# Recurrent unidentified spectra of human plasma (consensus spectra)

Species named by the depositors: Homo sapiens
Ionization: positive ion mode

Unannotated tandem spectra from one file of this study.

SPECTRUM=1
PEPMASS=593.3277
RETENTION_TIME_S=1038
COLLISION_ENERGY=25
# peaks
	84.0447 ... 51
	86.0968 ... 12
	101.0713 ... 39
	102.0553 ... 43
	120.0811 ... 100
	121.0844 ... 8
	129.1025 ... 10
	191.1182 ... 10
	201.0872 ... 12
	314.6689 ... 9
	317.6872 ... 29
	318.1889 ... 9
	350.1873 ... 11
	359.2402 ... 46
	360.2430 ... 7
	470.2706 ... 7
	487.2987 ... 70
	488.3014 ... 17

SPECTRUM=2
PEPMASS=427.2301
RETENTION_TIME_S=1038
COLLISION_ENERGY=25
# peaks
	57.0699 ... 1
	71.0856 ... 1
	81.0699 ... 1
	86.0965 ... 1
	104.1070 ... 1
	184.0731 ... 1
	245.0695 ... 1
	251.1250 ... 1
	409.2192 ... 2
	410.1227 ... 2
	427.2298 ... 100

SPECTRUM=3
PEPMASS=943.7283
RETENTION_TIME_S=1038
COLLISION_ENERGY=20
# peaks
	80.9450 ... 3
	110.0684 ... 5
	263.1366 ... 22
	264.1402 ... 4
	400.1959 ... 13
	401.1990 ... 2
	524.7577 ... 7
	525.2596 ... 4
	873.7898 ... 4
	874.1264 ... 3
	874.4570 ... 4
	878.1901 ... 3
	878.1961 ... 3
	878.4437 ... 8
	878.6943 ... 10
	878.9466 ... 10
	879.1970 ... 7
	943.7297 ... 100

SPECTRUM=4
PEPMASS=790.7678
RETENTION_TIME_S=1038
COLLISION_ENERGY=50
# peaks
	70.0655 ... 11
	84.0448 ... 20
	84.0811 ... 100
	85.0845 ... 5
	86.0968 ... 16
	101.0713 ... 17
	102.0553 ... 6
	112.0873 ... 5
	115.0870 ... 4
	120.0811 ... 13
	129.0662 ... 6
	129.1026 ... 27
	183.0768 ... 4
	197.1651 ... 6
	200.1032 ... 5
	240.0982 ... 5
	241.0823 ... 4
	311.1352 ... 4

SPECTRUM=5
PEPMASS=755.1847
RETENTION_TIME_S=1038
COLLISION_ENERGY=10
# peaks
	577.2749 ... 4
	577.7744 ... 2
	755.1839 ... 100

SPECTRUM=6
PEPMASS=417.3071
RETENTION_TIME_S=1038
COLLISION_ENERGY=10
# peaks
	263.2369 ... 1
	376.1432 ... 1
	377.1387 ... 1
	394.1532 ... 1
	395.1496 ... 1
	417.3069 ... 100

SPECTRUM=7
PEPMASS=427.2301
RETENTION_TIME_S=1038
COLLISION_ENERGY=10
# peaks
	269.2109 ... 1
	386.0656 ... 1
	387.0157 ... 1
	427.2297 ... 100

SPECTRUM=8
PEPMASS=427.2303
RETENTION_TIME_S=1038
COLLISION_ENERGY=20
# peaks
	410.1220 ... 3
	427.2298 ... 100

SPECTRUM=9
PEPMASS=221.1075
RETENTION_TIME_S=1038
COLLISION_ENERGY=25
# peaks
	90.9767 ... 2
	97.9914 ... 1
	116.0020 ... 1
	134.0125 ... 2
	174.9850 ... 1
	198.0009 ... 1
	221.1074 ... 100

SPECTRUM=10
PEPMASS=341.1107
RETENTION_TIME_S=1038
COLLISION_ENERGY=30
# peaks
	57.0699 ... 18
	60.0444 ... 9
	71.0854 ... 13
	80.9477 ... 13
	81.0698 ... 8
	83.0854 ... 8
	95.0854 ... 10
	109.1010 ... 8
	171.1127 ... 9
	186.9227 ... 12
	204.9331 ... 14
	242.0814 ... 11
	279.1104 ... 56
	296.0921 ... 21
	298.2736 ... 23
	323.1002 ... 100
	324.1040 ... 12
	341.1110 ... 54

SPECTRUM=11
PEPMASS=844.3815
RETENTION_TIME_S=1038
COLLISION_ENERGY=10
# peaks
	189.1231 ... 3
	260.1608 ... 3
	347.1928 ... 1
	404.2136 ... 3
	533.2563 ... 1
	680.3236 ... 2
	741.3175 ... 4
	741.8193 ... 2
	750.3218 ... 4
	750.8239 ... 4
	793.3492 ... 3
	806.8651 ... 9
	807.3665 ... 9
	807.8665 ... 3
	844.3803 ... 100

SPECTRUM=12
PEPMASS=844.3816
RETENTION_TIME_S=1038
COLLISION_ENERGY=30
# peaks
	72.0813 ... 30
	84.0449 ... 14
	86.0969 ... 100
	101.0714 ... 17
	102.0554 ... 17
	120.0812 ... 81
	157.1339 ... 20
	185.1288 ... 26
	189.1238 ... 42
	198.0877 ... 20
	216.0982 ... 40
	256.0930 ... 13
	277.1186 ... 39
	327.1298 ... 10
	334.1399 ... 16
	403.1616 ... 11
	531.2168 ... 10
	793.3468 ... 22

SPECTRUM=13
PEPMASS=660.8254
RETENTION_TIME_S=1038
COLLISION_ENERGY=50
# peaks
	60.0447 ... 21
	70.0654 ... 100
	84.0446 ... 49
	84.0810 ... 32
	86.0967 ... 85
	101.0711 ... 22
	110.0714 ... 9
	115.0503 ... 7
	120.0810 ... 32
	129.1024 ... 19
	130.0501 ... 17
	132.1021 ... 23
	155.0817 ... 13
	173.1285 ... 12
	175.0713 ... 13
	219.1339 ... 7
	226.1187 ... 11
	269.1246 ... 12

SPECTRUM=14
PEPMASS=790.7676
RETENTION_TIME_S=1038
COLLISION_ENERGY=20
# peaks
	84.0812 ... 2
	129.1025 ... 6
	242.1864 ... 1
	785.0936 ... 1
	785.4273 ... 2
	785.7614 ... 1
	790.7674 ... 100

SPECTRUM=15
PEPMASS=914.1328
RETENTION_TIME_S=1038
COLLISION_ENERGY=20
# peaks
	70.0613 ... 5
	254.1469 ... 4
	263.1360 ... 50
	264.1392 ... 6
	527.7392 ... 7
	528.2401 ... 4
	554.8255 ... 10
	555.3270 ... 5
	577.2732 ... 12
	577.7742 ... 7
	639.8604 ... 5
	731.8412 ... 6
	816.8743 ... 17
	817.3749 ... 14
	817.8754 ... 8
	827.0887 ... 4
	844.4633 ... 4
	914.1320 ... 100

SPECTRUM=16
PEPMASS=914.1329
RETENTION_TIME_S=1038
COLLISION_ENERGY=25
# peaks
	70.0615 ... 26
	110.0678 ... 10
	155.0782 ... 10
	254.1470 ... 13
	263.1361 ... 100
	264.1396 ... 12
	480.2071 ... 10
	498.2834 ... 12
	527.7387 ... 15
	554.8257 ... 13
	577.2727 ... 12
	577.7749 ... 9
	639.8606 ... 11
	731.8403 ... 11
	732.3414 ... 9
	816.8747 ... 18
	817.3758 ... 19
	914.1323 ... 21

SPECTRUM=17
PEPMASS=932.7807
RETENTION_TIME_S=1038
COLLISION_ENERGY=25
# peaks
	72.0812 ... 13
	84.0449 ... 15
	101.0714 ... 16
	130.0502 ... 41
	147.0768 ... 100
	187.1444 ... 22
	215.1392 ... 20
	240.0980 ... 12
	246.1450 ... 36
	257.1247 ... 10
	258.1086 ... 13
	284.1608 ... 24
	302.1712 ... 18
	368.1563 ... 9
	369.1399 ... 8
	386.1665 ... 13
	397.2445 ... 15
	514.2260 ... 7

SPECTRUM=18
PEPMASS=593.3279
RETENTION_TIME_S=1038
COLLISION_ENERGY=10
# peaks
	120.0810 ... 28
	132.1022 ... 19
	244.1530 ... 9
	317.6872 ... 36
	318.1888 ... 11
	353.2058 ... 25
	353.7067 ... 9
	359.2403 ... 34
	414.2165 ... 16
	478.2454 ... 7
	487.2985 ... 41
	488.3015 ... 9
	555.9679 ... 16
	556.3026 ... 15
	579.6479 ... 23
	579.9818 ... 22
	580.3160 ... 11
	593.3274 ... 100

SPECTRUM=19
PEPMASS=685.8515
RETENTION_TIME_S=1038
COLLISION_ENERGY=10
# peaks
	544.9182 ... 2
	545.2543 ... 1
	554.8263 ... 2
	555.3286 ... 1
	577.2720 ... 1
	685.8510 ... 100

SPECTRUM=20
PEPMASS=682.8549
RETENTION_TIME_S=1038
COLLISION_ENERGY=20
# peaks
	70.0627 ... 65
	86.0940 ... 11
	155.0792 ... 10
	459.7182 ... 76
	460.2198 ... 35
	460.7210 ... 9
	464.2133 ... 6
	510.2298 ... 12
	515.2760 ... 6
	536.7557 ... 100
	537.2570 ... 51
	537.7589 ... 15
	552.9708 ... 6
	553.3052 ... 5
	604.3290 ... 9
	604.6627 ... 8
	604.9978 ... 5
	682.8525 ... 12

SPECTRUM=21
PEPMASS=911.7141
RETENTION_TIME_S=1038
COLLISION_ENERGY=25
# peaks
	110.0681 ... 53
	263.1364 ... 67
	382.1850 ... 16
	400.1957 ... 30
	460.7274 ... 20
	771.4011 ... 17
	771.6514 ... 13
	812.1652 ... 14
	812.4178 ... 13
	831.4383 ... 13
	839.4328 ... 17
	839.6819 ... 23
	839.9341 ... 13
	846.1810 ... 28
	846.4308 ... 42
	846.6812 ... 41
	846.9315 ... 26
	911.7147 ... 100

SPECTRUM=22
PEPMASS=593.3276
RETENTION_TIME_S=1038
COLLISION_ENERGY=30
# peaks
	84.0447 ... 69
	84.0810 ... 19
	86.0967 ... 14
	101.0712 ... 46
	102.0552 ... 38
	120.0810 ... 100
	121.0843 ... 9
	129.0660 ... 7
	129.1025 ... 19
	191.1179 ... 10
	200.1030 ... 7
	201.0870 ... 8
	317.6873 ... 10
	359.2401 ... 36
	470.2708 ... 9
	487.2985 ... 57
	488.3014 ... 12
	517.2980 ... 7

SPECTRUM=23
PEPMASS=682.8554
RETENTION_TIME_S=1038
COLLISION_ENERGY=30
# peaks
	70.0627 ... 100
	86.0941 ... 16
	104.0506 ... 5
	110.0690 ... 11
	127.0843 ... 5
	155.0793 ... 12
	298.1493 ... 8
	379.6756 ... 11
	380.1772 ... 5
	411.1911 ... 5
	415.1940 ... 6
	459.7183 ... 40
	460.2197 ... 20
	460.7214 ... 5
	510.2297 ... 17
	536.7559 ... 12
	537.2574 ... 6
	609.2987 ... 6

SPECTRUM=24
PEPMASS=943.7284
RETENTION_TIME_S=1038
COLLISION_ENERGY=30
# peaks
	70.0617 ... 28
	110.0679 ... 100
	235.1160 ... 10
	263.1363 ... 63
	264.1397 ... 9
	382.1850 ... 18
	400.1955 ... 19
	524.7570 ... 15
	768.1468 ... 9
	785.6554 ... 10
	785.9068 ... 11
	803.1646 ... 11
	803.4158 ... 19
	803.6654 ... 16
	803.9160 ... 13
	871.4469 ... 9
	874.1227 ... 10
	874.4563 ... 9

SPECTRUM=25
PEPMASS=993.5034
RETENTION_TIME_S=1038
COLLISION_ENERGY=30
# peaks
	70.0658 ... 25
	86.0969 ... 4
	110.0719 ... 100
	111.0751 ... 4
	155.0821 ... 5
	172.1083 ... 3
	200.1035 ... 3
	209.1038 ... 3
	235.1194 ... 11
	263.1395 ... 45
	264.1431 ... 6
	273.1351 ... 5
	301.1295 ... 6
	322.1511 ... 4
	364.1769 ... 5
	372.1673 ... 3
	382.1882 ... 12
	400.1985 ... 9

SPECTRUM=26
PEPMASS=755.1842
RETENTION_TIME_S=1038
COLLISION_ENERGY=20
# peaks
	70.0633 ... 7
	72.0788 ... 4
	110.0694 ... 2
	263.1376 ... 45
	264.1411 ... 6
	421.7003 ... 4
	527.7401 ... 8
	528.2411 ... 5
	528.7430 ... 2
	577.2737 ... 29
	577.7761 ... 23
	578.2765 ... 8
	725.9710 ... 2
	751.9839 ... 1
	752.3833 ... 3
	755.1841 ... 100

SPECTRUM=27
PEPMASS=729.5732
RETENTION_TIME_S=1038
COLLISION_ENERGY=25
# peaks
	70.0644 ... 39
	72.0800 ... 16
	86.0956 ... 14
	110.0706 ... 23
	263.1385 ... 100
	264.1419 ... 14
	421.7003 ... 11
	527.7404 ... 26
	528.2417 ... 17
	577.2747 ... 54
	577.7762 ... 37
	578.2779 ... 14
	597.2874 ... 13
	597.6223 ... 9
	726.1717 ... 8
	726.3715 ... 9
	728.0610 ... 8
	729.5728 ... 85

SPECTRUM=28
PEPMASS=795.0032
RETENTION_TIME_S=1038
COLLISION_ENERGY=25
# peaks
	70.0646 ... 48
	72.0803 ... 14
	110.0708 ... 27
	120.0802 ... 6
	203.1022 ... 13
	217.1364 ... 9
	245.1314 ... 3
	263.1385 ... 100
	264.1421 ... 13
	310.1396 ... 4
	421.6999 ... 6
	422.2022 ... 4
	527.7401 ... 7
	528.2412 ... 4
	577.2745 ... 8
	577.7759 ... 5

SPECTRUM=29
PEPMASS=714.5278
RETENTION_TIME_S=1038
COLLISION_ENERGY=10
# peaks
	712.1908 ... 3
	714.5283 ... 100

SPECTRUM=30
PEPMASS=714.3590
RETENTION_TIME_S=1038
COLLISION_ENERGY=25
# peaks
	70.0622 ... 41
	72.0779 ... 22
	110.0685 ... 58
	187.1052 ... 15
	263.1369 ... 100
	264.1405 ... 16
	352.1598 ... 23
	527.7398 ... 26
	577.2739 ... 61
	577.7757 ... 39
	678.6760 ... 18
	678.8430 ... 38
	679.0098 ... 45
	679.1769 ... 36
	679.3437 ... 21
	711.6915 ... 19
	711.8568 ... 17
	714.3595 ... 59

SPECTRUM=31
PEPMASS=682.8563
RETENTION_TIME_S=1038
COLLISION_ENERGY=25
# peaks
	70.0627 ... 100
	86.0941 ... 17
	155.0795 ... 15
	379.6758 ... 8
	411.1911 ... 6
	415.1944 ... 7
	459.7183 ... 78
	460.2199 ... 36
	460.7210 ... 10
	464.2130 ... 6
	492.2305 ... 5
	510.2298 ... 16
	515.2764 ... 7
	515.6103 ... 4
	536.7557 ... 54
	537.2572 ... 27
	537.7579 ... 8
	609.2976 ... 6

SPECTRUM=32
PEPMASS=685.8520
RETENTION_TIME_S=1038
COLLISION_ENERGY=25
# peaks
	70.0621 ... 82
	86.0935 ... 27
	110.0683 ... 23
	155.0788 ... 37
	254.1477 ... 37
	263.1369 ... 100
	480.2074 ... 29
	498.2840 ... 35
	498.7854 ... 23
	540.8294 ... 26
	544.9185 ... 77
	545.2527 ... 68
	545.5872 ... 30
	554.8265 ... 42
	555.3280 ... 25
	577.2739 ... 51
	577.7758 ... 40
	685.8542 ... 58

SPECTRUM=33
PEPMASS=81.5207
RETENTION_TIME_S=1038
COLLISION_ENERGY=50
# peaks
	51.0230 ... 9
	53.0386 ... 71
	54.0339 ... 52
	55.0177 ... 5
	55.0417 ... 5
	55.0543 ... 19
	56.9648 ... 100
	58.9977 ... 4
	63.9424 ... 25
	65.0387 ... 11
	66.0464 ... 5
	67.0417 ... 85
	77.0083 ... 4
	79.0543 ... 19

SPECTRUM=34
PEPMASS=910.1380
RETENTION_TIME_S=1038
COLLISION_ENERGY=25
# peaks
	70.0618 ... 23
	72.0776 ... 8
	110.0682 ... 100
	209.1005 ... 13
	246.0881 ... 5
	298.1485 ... 25
	310.1374 ... 6
	322.1485 ... 13
	350.1435 ... 15
	352.1226 ... 7
	421.1811 ... 10
	464.2121 ... 8
	492.2182 ... 6
	510.2289 ... 21
	511.2318 ... 5
	609.2967 ... 8
	828.9524 ... 7
	829.4551 ... 7

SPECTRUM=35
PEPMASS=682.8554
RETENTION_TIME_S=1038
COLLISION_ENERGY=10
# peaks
	70.0623 ... 1
	459.7178 ... 4
	460.2201 ... 2
	536.7557 ... 13
	537.2570 ... 7
	537.7589 ... 2
	552.9724 ... 1
	553.3060 ... 1
	604.3297 ... 2
	604.6622 ... 2
	636.6794 ... 2
	637.0136 ... 1
	637.3489 ... 1
	678.3502 ... 1
	678.6041 ... 1
	678.8546 ... 1
	679.1046 ... 1
	682.8546 ... 100

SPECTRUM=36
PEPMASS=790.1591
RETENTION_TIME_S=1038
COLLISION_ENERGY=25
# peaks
	84.0810 ... 19
	110.0714 ... 40
	120.0810 ... 17
	129.1024 ... 100
	136.0760 ... 14
	187.1078 ... 22
	226.1551 ... 51
	334.1508 ... 15
	352.1615 ... 75
	439.1933 ... 23
	445.7219 ... 78
	446.2234 ... 30
	558.2956 ... 23
	558.7965 ... 19
	635.2982 ... 14
	742.9137 ... 18
	743.4158 ... 14
	790.1582 ... 24

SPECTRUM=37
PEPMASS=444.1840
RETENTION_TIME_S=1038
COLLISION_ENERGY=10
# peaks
	259.0784 ... 1
	444.1837 ... 100

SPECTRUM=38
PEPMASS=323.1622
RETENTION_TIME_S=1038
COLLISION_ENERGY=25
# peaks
	82.0643 ... 4
	131.0485 ... 2
	150.0908 ... 2
	168.1014 ... 34
	169.1048 ... 3
	182.1171 ... 46
	183.1205 ... 4
	186.1120 ... 7
	192.0804 ... 4
	277.0956 ... 2
	314.1568 ... 3
	316.1544 ... 6
	323.1624 ... 100

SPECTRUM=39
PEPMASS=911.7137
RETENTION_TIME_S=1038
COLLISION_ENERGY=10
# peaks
	178.2271 ... 3
	911.7149 ... 100

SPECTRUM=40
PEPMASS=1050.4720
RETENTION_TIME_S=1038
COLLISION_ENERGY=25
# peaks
	120.0804 ... 17
	185.1284 ... 20
	217.0969 ... 16
	235.1074 ... 26
	289.1502 ... 32
	314.1707 ... 20
	403.1603 ... 27
	418.1929 ... 29
	431.1557 ... 100
	449.1657 ... 20
	471.2199 ... 15
	489.2300 ... 55
	516.2449 ... 25
	534.2560 ... 16
	544.2396 ... 62
	602.3143 ... 22
	615.2764 ... 35
	633.2854 ... 19

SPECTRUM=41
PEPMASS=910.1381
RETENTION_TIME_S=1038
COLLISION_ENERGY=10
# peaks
	909.7998 ... 1
	910.1368 ... 76
	910.4711 ... 100

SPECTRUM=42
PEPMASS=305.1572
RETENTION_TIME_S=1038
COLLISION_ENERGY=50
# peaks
	55.0542 ... 18
	56.9647 ... 100
	57.0699 ... 22
	67.0542 ... 21
	79.0542 ... 17
	81.0699 ... 18
	84.9596 ... 89
	91.0541 ... 18
	93.0698 ... 25
	102.9702 ... 29
	116.9859 ... 19
	134.0125 ... 19
	134.9964 ... 22
	142.0174 ... 20
	160.0281 ... 59
	182.8385 ... 18
	216.0904 ... 32
	305.1571 ... 87

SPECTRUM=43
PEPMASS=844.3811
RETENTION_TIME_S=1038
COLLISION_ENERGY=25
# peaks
	72.0812 ... 34
	86.0969 ... 100
	101.0713 ... 15
	102.0554 ... 13
	120.0812 ... 51
	157.1339 ... 16
	166.0865 ... 19
	185.1287 ... 40
	189.1236 ... 68
	198.0876 ... 19
	216.0981 ... 33
	256.0933 ... 14
	277.1184 ... 43
	329.1821 ... 21
	334.1399 ... 21
	403.1613 ... 13
	492.2086 ... 13
	793.3466 ... 40

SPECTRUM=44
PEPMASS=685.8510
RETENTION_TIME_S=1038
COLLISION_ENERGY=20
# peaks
	70.0622 ... 8
	155.0790 ... 4
	254.1478 ... 5
	263.1371 ... 10
	469.7726 ... 4
	498.2844 ... 7
	498.7863 ... 5
	540.8297 ... 5
	544.9188 ... 27
	545.2532 ... 23
	545.5872 ... 12
	554.8268 ... 21
	555.3277 ... 12
	555.8294 ... 4
	577.2740 ... 17
	577.7763 ... 11
	578.2784 ... 4
	685.8514 ... 100

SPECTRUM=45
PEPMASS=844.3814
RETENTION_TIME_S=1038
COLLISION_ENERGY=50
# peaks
	60.0447 ... 18
	70.0654 ... 16
	72.0811 ... 26
	84.0446 ... 38
	86.0967 ... 61
	101.0712 ... 15
	102.0551 ... 16
	105.0661 ... 9
	110.0714 ... 7
	120.0810 ... 100
	136.0757 ... 10
	157.1337 ... 10
	169.0609 ... 13
	198.0875 ... 7
	216.0981 ... 13
	231.1131 ... 8
	416.1893 ... 8
	531.2145 ... 10

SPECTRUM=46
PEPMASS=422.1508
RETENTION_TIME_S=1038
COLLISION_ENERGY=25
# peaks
	374.1839 ... 84
	375.1871 ... 12
	422.1508 ... 100

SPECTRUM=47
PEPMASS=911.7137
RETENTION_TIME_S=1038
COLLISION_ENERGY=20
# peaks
	80.9442 ... 2
	110.0675 ... 3
	134.9995 ... 2
	263.1363 ... 10
	264.1387 ... 1
	400.1954 ... 6
	442.1158 ... 3
	460.7270 ... 2
	461.2303 ... 2
	839.4358 ... 1
	839.9330 ... 3
	846.1795 ... 3
	846.4299 ... 13
	846.6805 ... 12
	846.9334 ... 5
	847.1850 ... 5
	908.2152 ... 3
	911.7146 ... 100

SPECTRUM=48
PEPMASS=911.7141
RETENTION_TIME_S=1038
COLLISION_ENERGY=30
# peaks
	70.0617 ... 29
	110.0680 ... 100
	235.1161 ... 9
	263.1363 ... 59
	382.1849 ... 13
	400.1956 ... 16
	460.7276 ... 15
	753.6401 ... 11
	753.8912 ... 9
	771.1494 ... 14
	771.3999 ... 20
	771.6509 ... 21
	771.9015 ... 9
	831.1038 ... 9
	831.4387 ... 14
	831.7721 ... 9
	839.4327 ... 10
	911.7148 ... 10

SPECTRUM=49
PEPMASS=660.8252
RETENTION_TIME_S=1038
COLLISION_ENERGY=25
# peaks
	70.0655 ... 29
	84.0447 ... 11
	86.0968 ... 54
	101.0713 ... 34
	120.0809 ... 8
	132.1021 ... 27
	173.1288 ... 12
	175.0715 ... 21
	201.1234 ... 7
	203.0664 ... 19
	216.0980 ... 7
	219.1341 ... 100
	220.1375 ... 7
	242.1501 ... 11
	329.1818 ... 19
	330.1662 ... 7
	347.1924 ... 15
	559.7940 ... 14

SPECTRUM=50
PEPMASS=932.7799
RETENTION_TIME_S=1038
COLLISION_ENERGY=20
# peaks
	72.0812 ... 11
	84.0447 ... 6
	101.0712 ... 8
	130.0502 ... 30
	147.0767 ... 100
	148.0799 ... 5
	187.1441 ... 11
	215.1393 ... 14
	246.1450 ... 37
	257.1248 ... 5
	258.1085 ... 6
	284.1608 ... 13
	302.1710 ... 12
	374.2037 ... 6
	386.1669 ... 9
	397.2445 ... 15
	415.2548 ... 8
	514.2255 ... 6

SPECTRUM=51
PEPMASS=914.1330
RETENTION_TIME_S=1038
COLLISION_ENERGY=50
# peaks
	70.0614 ... 100
	72.0770 ... 8
	86.0563 ... 10
	86.0927 ... 11
	110.0676 ... 49
	127.0830 ... 10
	143.0779 ... 4
	155.0780 ... 27
	171.0729 ... 7
	209.0999 ... 6
	213.0838 ... 7
	226.1518 ... 4
	235.1157 ... 4
	254.1467 ... 10
	263.1360 ... 9
	310.1367 ... 9
	350.1430 ... 6
	352.1222 ... 4

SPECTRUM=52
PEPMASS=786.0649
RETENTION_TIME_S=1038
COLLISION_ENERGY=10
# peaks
	86.0968 ... 3
	120.0658 ... 24
	173.1287 ... 35
	201.1236 ... 67
	202.1268 ... 6
	227.1392 ... 4
	272.1606 ... 100
	273.1641 ... 13
	290.1712 ... 3
	695.6811 ... 4
	696.0150 ... 5
	719.6933 ... 4
	786.0637 ... 30

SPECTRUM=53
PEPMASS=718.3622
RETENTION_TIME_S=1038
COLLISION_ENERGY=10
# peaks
	232.1401 ... 3
	718.3615 ... 100

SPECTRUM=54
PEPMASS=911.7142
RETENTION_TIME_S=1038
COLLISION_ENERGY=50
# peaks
	70.0618 ... 89
	72.0774 ... 9
	83.0571 ... 8
	86.0932 ... 12
	93.0414 ... 6
	110.0680 ... 100
	111.0714 ... 6
	112.0837 ... 6
	115.0834 ... 8
	120.0777 ... 4
	127.0833 ... 4
	155.0785 ... 11
	209.1004 ... 5
	213.0841 ... 7
	235.1161 ... 5
	263.1364 ... 8
	310.1372 ... 11
	350.1435 ... 4

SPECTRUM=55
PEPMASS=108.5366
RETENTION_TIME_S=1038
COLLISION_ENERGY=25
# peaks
	53.0388 ... 29
	56.9650 ... 62
	60.0446 ... 100
	67.0417 ... 14
	67.0544 ... 41
	67.9350 ... 21
	68.0495 ... 11
	71.9293 ... 13
	72.9372 ... 8
	79.0542 ... 11
	80.0496 ... 45
	81.0335 ... 10
	81.0447 ... 9
	81.0700 ... 24
	86.0065 ... 15
	93.0573 ... 7
	95.0117 ... 12
	97.9913 ... 8

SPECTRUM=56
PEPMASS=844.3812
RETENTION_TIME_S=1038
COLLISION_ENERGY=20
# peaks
	72.0813 ... 20
	86.0969 ... 96
	120.0812 ... 23
	185.1287 ... 39
	189.1237 ... 100
	216.0981 ... 24
	217.0822 ... 27
	260.1607 ... 35
	277.1187 ... 26
	329.1818 ... 39
	404.2138 ... 32
	533.2566 ... 31
	680.3252 ... 22
	705.7999 ... 29
	741.3168 ... 55
	741.8185 ... 32
	750.3221 ... 23
	793.3470 ... 64

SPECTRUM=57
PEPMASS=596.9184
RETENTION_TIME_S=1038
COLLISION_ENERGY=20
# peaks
	166.0613 ... 1
	195.0878 ... 5
	211.1193 ... 2
	222.0874 ... 3
	239.1141 ... 25
	240.1180 ... 3
	352.1980 ... 6
	423.2355 ... 1
	524.7972 ... 2
	576.7094 ... 2
	576.9091 ... 3
	577.1093 ... 2
	577.3107 ... 2
	588.5125 ... 1
	593.5167 ... 4
	593.7152 ... 2
	593.9134 ... 2
	596.9188 ... 100

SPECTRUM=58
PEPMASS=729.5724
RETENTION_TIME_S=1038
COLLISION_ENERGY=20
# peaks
	70.0624 ... 2
	263.1371 ... 14
	264.1403 ... 2
	421.6993 ... 2
	527.7391 ... 4
	528.2421 ... 3
	577.2741 ... 21
	577.7759 ... 14
	578.2772 ... 5
	597.6219 ... 3
	597.9547 ... 1
	700.5602 ... 2
	726.1721 ... 2
	726.3720 ... 3
	726.5699 ... 2
	726.7697 ... 2
	727.1709 ... 1
	729.5729 ... 100

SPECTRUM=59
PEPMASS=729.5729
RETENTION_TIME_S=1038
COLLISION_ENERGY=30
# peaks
	70.0626 ... 85
	72.0781 ... 22
	86.0939 ... 8
	110.0687 ... 59
	263.1371 ... 100
	264.1405 ... 15
	310.1378 ... 7
	421.6993 ... 9
	460.7282 ... 7
	464.2122 ... 6
	527.7399 ... 18
	528.2412 ... 10
	577.2744 ... 15
	577.7763 ... 10
	676.7024 ... 10
	677.0359 ... 10
	677.3701 ... 7
	728.0595 ... 16

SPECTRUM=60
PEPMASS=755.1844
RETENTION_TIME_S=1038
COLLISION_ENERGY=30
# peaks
	70.0625 ... 81
	72.0782 ... 21
	110.0688 ... 58
	263.1371 ... 100
	264.1406 ... 16
	310.1379 ... 8
	421.6994 ... 10
	422.2010 ... 4
	464.2129 ... 6
	524.7576 ... 7
	527.7396 ... 18
	528.2414 ... 12
	577.2738 ... 16
	577.7754 ... 10
	719.3874 ... 7
	719.7223 ... 8
	720.0564 ... 5
	755.1850 ... 5
